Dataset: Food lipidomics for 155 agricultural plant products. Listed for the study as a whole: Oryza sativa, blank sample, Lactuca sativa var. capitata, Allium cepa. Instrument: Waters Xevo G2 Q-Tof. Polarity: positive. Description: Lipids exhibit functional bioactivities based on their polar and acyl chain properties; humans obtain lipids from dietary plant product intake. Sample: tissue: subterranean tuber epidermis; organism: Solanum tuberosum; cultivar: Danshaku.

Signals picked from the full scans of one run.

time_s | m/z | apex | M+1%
104 | 298.243 | 3.2e2 | -
104 | 170.131 | 6.7e2 | -
105 | 195.121 | 2.5e2 | -
105 | 199.172 | 4.4e2 | -
106 | 144.983 | 3.3e2 | -
106 | 291.230 | 3.0e2 | -
106 | 227.201 | 2.8e2 | -
106 | 326.367 | 4.6e2 | -
106 | 650.376 | 4.1e2 | 30
106 | 155.976 | 2.5e2 | -
106 | 538.344 | 3.6e2 | -
106 | 291.244 | 3.0e2 | -
106 | 197.003 | 5.9e2 | -
106 | 183.142 | 2.6e2 | -
107 | 149.934 | 6.4e2 | -
107 | 174.129 | 6.4e2 | -
107 | 556.449 | 3.1e2 | -
107 | 190.961 | 7.2e2 | -
107 | 298.244 | 3.7e2 | -
107 | 607.347 | 2.9e2 | -
107 | 175.130 | 2.5e2 | -
108 | 603.406 | 3.7e2 | -
108 | 155.972 | 2.6e2 | -
108 | 355.281 | 8.2e2 | -
108 | 170.126 | 5.1e2 | -
108 | 620.402 | 4.4e2 | -
108 | 548.371 | 3.7e2 | -
108 | 149.025 | 2.9e2 | -
109 | 207.164 | 2.6e2 | -
109 | 534.361 | 3.9e2 | -
109 | 128.110 | 2.4e2 | -
110 | 533.359 | 5.2e2 | -
110 | 199.172 | 4.9e2 | -
110 | 149.021 | 3.5e2 | -
110 | 182.987 | 2.9e2 | -
110 | 546.376 | 6.6e2 | -
111 | 155.976 | 2.5e2 | -
111 | 562.329 | 4.6e2 | -
111 | 269.249 | 2.9e2 | -
111 | 424.375 | 2.5e2 | -
